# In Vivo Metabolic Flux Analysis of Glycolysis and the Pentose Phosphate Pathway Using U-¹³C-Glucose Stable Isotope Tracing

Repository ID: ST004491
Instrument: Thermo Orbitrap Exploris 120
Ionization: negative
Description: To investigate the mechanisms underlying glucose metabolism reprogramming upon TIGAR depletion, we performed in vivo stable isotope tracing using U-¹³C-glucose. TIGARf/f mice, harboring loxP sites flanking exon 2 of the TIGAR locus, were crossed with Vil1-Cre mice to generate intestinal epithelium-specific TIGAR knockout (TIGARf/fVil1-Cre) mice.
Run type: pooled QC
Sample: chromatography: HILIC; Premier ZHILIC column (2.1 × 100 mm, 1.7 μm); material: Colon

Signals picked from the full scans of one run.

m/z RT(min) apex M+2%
233.0125 0.89 7.1e5 -
311.2228 0.89 2.4e5 -
117.9287 0.91 1.3e6 -
161.0455 0.92 2.0e5 -
227.0673 0.93 1.7e6 -
114.9341 0.93 6.2e5 -
184.0615 0.93 2.5e5 -
98.9490 0.93 1.9e5 -
263.0440 0.93 3.0e5 -
326.9925 0.93 2.1e5 -
126.9050 0.93 1.8e5 -
259.0458 0.94 1.7e5 -
93.0206 0.95 9.2e5 -
114.9345 0.95 5.3e5 -
161.0217 0.95 3.2e5 -
145.0268 0.95 3.2e5 -
160.0377 0.95 3.1e5 -
84.9906 0.95 2.5e5 -
96.0203 0.95 2.1e5 -
146.0346 0.95 2.0e5 -
118.0159 0.95 1.9e5 -
133.0268 0.95 1.9e5 -
80.0016 0.95 1.8e5 -
223.0361 0.96 6.9e5 -
189.0339 0.96 5.5e5 -
118.9269 0.96 3.5e5 -
99.9257 0.96 2.6e5 -
233.0125 0.96 1.3e6 -
149.0608 0.96 1.0e6 -
112.0516 0.98 4.3e5 -
136.8916 0.99 4.9e5 -
194.9058 1.00 1.3e6 -
161.9136 1.00 3.1e5 -
150.9888 1.01 3.6e5 -
168.9992 1.01 2.7e5 -
164.0387 1.01 2.0e5 -
120.0315 1.03 4.4e5 -
238.9127 1.03 2.0e5 -
216.8537 1.03 1.0e6 -
112.0516 1.03 4.0e5 -
80.9651 1.03 3.9e5 -
160.9353 1.03 3.9e5 -
217.8538 1.03 2.7e5 -
153.9816 1.04 4.0e5 -
195.9058 1.04 2.1e5 -
257.0779 1.05 8.1e5 -
119.9761 1.06 5.2e5 -
271.9404 1.08 4.5e5 -
83.0138 1.08 3.6e5 -
124.9914 1.08 2.0e5 -
129.0193 1.09 7.0e5 -
159.0299 1.09 4.4e5 -
208.1190 1.09 2.5e5 -
243.1715 1.09 2.3e5 -
172.9579 1.10 2.7e5 -
85.0295 1.10 2.5e5 -
289.8967 1.10 2.0e5 -
147.0300 1.10 1.9e5 -
233.0125 1.10 1.9e5 -
73.0295 1.10 4.3e5 -
87.0087 1.11 1.1e6 -
204.1241 1.11 5.3e5 -
512.2500 1.13 9.9e5 -
389.1217 1.13 5.1e5 -
205.0482 1.13 2.9e5 -
301.0019 1.13 2.0e5 -
300.0047 1.14 6.6e5 -
299.0070 1.14 4.5e5 -
268.0438 1.14 3.1e5 -
405.0958 1.14 2.5e5 -
282.9915 1.16 1.2e6 -
145.0870 1.16 2.5e5 -
264.9809 1.16 1.8e5 -
93.0206 1.16 9.2e5 -
145.0267 1.16 3.2e5 -
161.0216 1.16 3.0e5 -
84.9906 1.16 2.9e5 -
160.0376 1.16 2.8e5 -
146.0345 1.16 2.1e5 -
121.0156 1.16 2.1e5 -
118.0159 1.16 2.1e5 -
80.0016 1.16 2.0e5 -
117.0207 1.16 1.9e5 -
144.0316 1.16 1.7e5 -
115.0401 1.17 5.2e5 -
640.2405 1.17 4.1e5 -
641.2397 1.17 3.4e5 -
250.9857 1.17 1.9e5 -
233.9724 1.18 7.1e5 -
227.9972 1.18 5.2e5 -
525.3027 1.19 1.2e6 -
101.0608 1.19 4.2e5 -
522.2837 1.19 3.9e5 -
642.2376 1.19 2.5e5 -
619.2887 1.20 1.0e6 -
71.0138 1.20 2.4e5 -
114.9340 1.20 6.5e5 -
119.9761 1.20 4.1e5 -
541.1719 1.20 2.8e5 -
131.0713 1.20 2.0e5 -
599.3201 1.21 1.2e6 -
369.2281 1.21 9.2e5 4
358.9835 1.21 3.5e5 -
135.0444 1.21 3.4e5 -
621.3037 1.21 3.1e5 -
590.1048 1.21 2.8e5 -
383.0280 1.22 1.6e6 -
117.9287 1.22 1.6e6 -
514.2843 1.22 1.2e6 6
382.0302 1.22 1.0e6 -
674.3767 1.22 7.2e5 11
533.1863 1.22 4.5e5 -
589.1059 1.22 2.7e5 -
333.1126 1.22 2.7e5 -
116.9316 1.22 2.6e5 -
526.3052 1.22 2.4e5 -
465.0312 1.22 2.1e5 -
591.1025 1.22 1.9e5 -
384.0255 1.23 4.3e5 -
135.0121 1.23 4.0e5 -
118.9269 1.23 3.6e5 -
172.0979 1.23 2.6e5 -
257.0778 1.23 1.8e5 -
117.9289 1.23 1.4e6 -
84.9511 1.23 4.3e5 -
546.2817 1.23 2.0e5 -
82.9541 1.24 1.1e6 -
93.0206 1.24 9.8e5 -
160.0376 1.24 2.9e5 -
161.0217 1.24 2.7e5 -
84.9906 1.24 2.5e5 -
118.0159 1.24 2.5e5 -
96.0203 1.24 2.3e5 -
146.0346 1.24 2.3e5 -
80.0016 1.24 2.2e5 -
121.0156 1.24 2.0e5 -
133.0268 1.24 1.9e5 -
144.0315 1.24 1.9e5 -
145.0268 1.25 3.2e5 -
135.0451 1.25 2.0e5 -
134.8946 1.26 1.2e6 -
119.0237 1.26 1.9e5 -
85.0043 1.27 4.4e5 -
218.9582 1.27 2.4e5 -
195.9058 1.27 2.5e5 -
161.9136 1.27 2.3e5 -
194.9058 1.28 1.6e6 -
154.9474 1.28 3.6e5 -
503.2680 1.28 2.2e5 -
289.8966 1.28 2.0e5 -
216.8537 1.29 9.8e5 -
467.3013 1.29 5.4e5 6
136.8916 1.29 4.2e5 -
160.9353 1.29 3.0e5 -
217.8539 1.29 2.2e5 -
285.2070 1.29 2.0e5 -
304.9790 1.29 1.7e5 -
133.9917 1.30 2.1e5 -
99.0087 1.30 2.8e5 -
120.0315 1.31 1.5e6 -
161.0217 1.31 2.8e5 -
160.0376 1.31 2.4e5 -
84.9906 1.31 2.2e5 -
146.0346 1.31 2.0e5 -
71.0138 1.31 2.0e5 -
101.0244 1.31 1.9e5 -
80.0016 1.31 1.8e5 -
183.0065 1.31 1.8e5 -
75.0087 1.31 1.7e5 -
246.9552 1.31 1.7e5 -
129.0193 1.32 7.1e5 -
229.9298 1.32 4.3e5 -
111.0088 1.32 2.0e5 -
263.9684 1.32 2.0e5 -
226.8302 1.33 2.2e5 -
126.9050 1.33 1.7e6 -
118.9269 1.34 5.0e5 -
255.0985 1.35 3.7e5 -
73.0295 1.36 3.8e5 -
190.9859 1.36 2.0e5 -
341.0395 1.36 1.9e5 -
114.9493 1.36 3.1e5 -
159.9391 1.36 2.8e5 -
583.2690 1.36 2.1e5 -
236.9774 1.36 1.9e5 -
158.9391 1.37 1.6e6 -
359.0029 1.37 1.0e6 -
544.0500 1.37 9.8e5 -
360.9976 1.37 6.4e5 -
94.9950 1.37 6.3e5 -
566.0313 1.37 5.7e5 -
788.1193 1.37 5.6e5 -
80.9651 1.37 4.4e5 -
99.9257 1.37 4.1e5 -
787.1209 1.37 3.7e5 -
202.1084 1.37 3.6e5 -
146.0347 1.37 3.4e5 -
339.0641 1.37 2.5e5 -
144.0316 1.37 2.4e5 -
809.1029 1.37 2.2e5 -
357.0549 1.37 2.2e5 -
124.0404 1.37 2.2e5 -
565.0330 1.37 1.9e5 -
525.0875 1.38 1.4e6 -
651.3497 1.38 1.4e6 11
509.1138 1.38 1.2e6 -
140.0353 1.38 1.2e6 -
543.0515 1.38 1.1e6 -
325.0654 1.38 8.3e5 -
82.0298 1.38 7.3e5 -
181.9951 1.38 6.7e5 -
545.0485 1.38 5.9e5 -
299.9797 1.38 5.5e5 -
182.0459 1.38 5.2e5 -
582.0055 1.38 3.8e5 -
132.0302 1.38 3.7e5 -
298.9819 1.38 3.6e5 -
266.1513 1.38 3.1e5 -
335.9566 1.38 2.8e5 -
122.0248 1.38 2.8e5 -
119.0238 1.38 2.6e5 -
121.0156 1.38 2.4e5 -
791.1384 1.38 2.3e5 -
116.9334 1.38 2.0e5 -
80.9168 1.38 1.8e5 -
247.9736 1.38 1.8e5 -
325.0528 1.38 5.6e5 -
145.0268 1.38 4.7e5 -
572.2184 1.38 4.2e5 -
135.0421 1.38 4.0e5 -
161.0217 1.38 3.9e5 -
160.0377 1.38 3.8e5 -
80.0016 1.38 3.4e5 -
228.0512 1.38 3.2e5 -
124.0074 1.38 2.3e5 -
333.0941 1.38 2.2e5 -
92.0128 1.38 2.0e5 -
104.0128 1.38 1.9e5 -
446.1211 1.38 1.8e5 -
303.0832 1.38 1.7e5 -
114.9341 1.39 1.5e6 -
93.0206 1.39 1.4e6 -
112.9856 1.39 6.3e5 -
244.0597 1.39 5.6e5 -
84.9906 1.39 4.4e5 -
85.0043 1.39 3.8e5 -
680.0877 1.39 2.8e5 -
509.2171 1.39 2.7e5 -
79.9574 1.39 2.5e5 -
118.0159 1.39 2.5e5 -
117.0205 1.39 2.3e5 -
133.0268 1.39 2.3e5 -
116.9226 1.39 1.9e5 -
436.0182 1.40 1.8e6 7
435.0203 1.40 1.5e6 -
401.0827 1.40 1.0e6 -
417.0566 1.40 8.1e5 -
340.9930 1.40 4.4e5 -
96.0203 1.40 3.0e5 -
203.0819 1.40 2.6e5 -
473.9743 1.40 2.6e5 -
537.2468 1.40 2.2e5 -
458.0005 1.40 2.0e5 -
572.0571 1.40 8.8e5 -
118.9269 1.40 7.4e5 -
324.9768 1.40 6.0e5 -
571.0590 1.40 2.8e5 -
98.9490 1.40 2.3e5 -
764.0151 1.40 2.2e5 56
203.0869 1.41 1.3e6 -
594.0392 1.41 2.8e5 -
495.1178 1.41 2.1e5 -
610.0135 1.41 2.1e5 -
593.0405 1.41 1.8e5 -
201.0709 1.42 5.5e5 -
227.9254 1.42 3.3e5 -
235.9563 1.43 1.3e6 -
136.0284 1.43 9.4e5 -
217.0217 1.43 6.9e5 16
232.9620 1.43 5.4e5 -
236.9544 1.43 3.8e5 -
656.9820 1.43 3.7e5 -
655.9839 1.43 2.6e5 -
463.0279 1.43 2.4e5 -
369.0378 1.43 1.8e5 -
92.0254 1.43 1.8e6 -
309.0257 1.43 1.2e6 9
571.2889 1.43 1.1e6 -
183.0663 1.43 8.2e5 -
328.9840 1.43 6.5e5 17
486.0076 1.43 5.3e5 -
597.3047 1.43 5.2e5 -
464.0260 1.43 4.2e5 -
600.3235 1.43 4.1e5 -
501.9817 1.43 3.9e5 -
364.9453 1.43 3.0e5 -
792.0234 1.43 2.9e5 51
195.9059 1.43 2.3e5 -
348.9713 1.43 2.2e5 -
485.0094 1.43 2.2e5 -
423.9667 1.43 1.9e5 -
424.4660 1.43 1.8e5 -
435.4565 1.43 1.7e5 -
194.9059 1.44 1.6e6 -
250.9720 1.44 1.3e6 -
192.0666 1.44 5.5e5 -
252.9670 1.44 5.4e5 -
339.1998 1.44 4.5e5 -
325.1844 1.44 4.3e5 -
365.9429 1.44 4.3e5 -
595.2887 1.44 3.9e5 -
405.2679 1.44 3.8e5 -
309.1742 1.44 2.5e5 -
206.9822 1.44 2.1e5 -
717.2572 1.44 2.1e5 -
349.9691 1.44 2.1e5 -
232.9993 1.44 1.9e5 -
112.0517 1.45 1.6e6 -
181.0506 1.45 1.3e6 -
121.0295 1.45 1.2e6 -
293.1790 1.45 7.5e5 -
99.9258 1.45 4.8e5 -
311.1688 1.45 3.5e5 -
229.1558 1.45 3.5e5 -
115.0037 1.45 2.8e5 -
91.0553 1.45 2.3e5 -
409.9905 1.45 2.0e5 -
236.1054 1.45 1.8e5 -
89.0244 1.46 7.3e5 -
196.9944 1.46 2.0e5 -
249.1496 1.46 1.9e5 -
151.0401 1.46 1.8e5 -
154.9474 1.47 6.1e5 -
251.0787 1.47 5.5e5 -
172.9580 1.47 3.7e5 -
128.0354 1.47 3.7e5 -
101.0244 1.47 2.9e5 -
100.0404 1.47 1.8e5 -
112.0405 1.47 1.6e6 -
238.0489 1.47 6.9e5 30
145.0269 1.47 3.2e5 -
161.0218 1.47 2.8e5 -
160.0377 1.47 2.7e5 -
84.9907 1.47 2.6e5 -
80.0016 1.47 2.3e5 -
142.0510 1.47 2.2e5 -
96.0203 1.47 2.1e5 -
118.0159 1.47 2.1e5 -
133.0269 1.47 2.0e5 -
146.0347 1.47 2.0e5 -
121.0157 1.47 1.8e5 -
172.0980 1.47 1.8e5 -
93.0207 1.48 9.1e5 -
288.8989 1.48 2.7e5 -
289.8968 1.48 2.4e5 -
204.0336 1.49 3.0e5 -
211.9193 1.52 3.4e5 -
160.9354 1.52 2.4e5 -
271.9405 1.53 4.8e5 -
245.0779 1.53 5.9e5 -
229.9299 1.54 4.7e5 -
89.0244 1.54 3.7e5 -
99.0087 1.54 2.2e5 -
126.9051 1.54 2.1e5 -
131.0714 1.55 9.4e5 -
226.9964 1.55 2.8e5 -
290.9450 1.56 2.1e5 -
117.0557 1.56 5.0e5 -
171.8853 1.57 9.4e5 -
161.9136 1.57 6.0e5 -
218.8765 1.57 1.9e5 -
93.0206 1.58 1.1e6 -
145.0268 1.58 3.9e5 -
173.8824 1.58 3.3e5 -
216.8803 1.58 3.2e5 -
160.0377 1.58 3.1e5 -
84.9906 1.58 3.0e5 -
135.0424 1.58 2.9e5 -
80.0016 1.58 2.6e5 -
96.0203 1.58 2.5e5 -
219.8753 1.58 2.3e5 -
206.9745 1.58 2.3e5 -
121.0156 1.58 2.0e5 -
146.0346 1.58 1.8e5 -
117.0207 1.58 1.8e5 -
144.0316 1.58 1.8e5 -
202.0788 1.59 1.8e6 -
106.9184 1.59 1.6e6 -
197.9064 1.59 1.5e6 -
225.9266 1.59 1.1e6 -
249.8917 1.59 7.8e5 -
199.9017 1.59 7.6e5 -
241.9227 1.59 4.2e5 -
235.8439 1.59 3.3e5 -
242.9203 1.59 1.9e5 -
203.0868 1.59 9.3e5 -
217.8781 1.59 5.7e5 -
240.9248 1.59 4.9e5 -
201.0709 1.59 3.4e5 -
112.0516 1.60 4.4e5 -
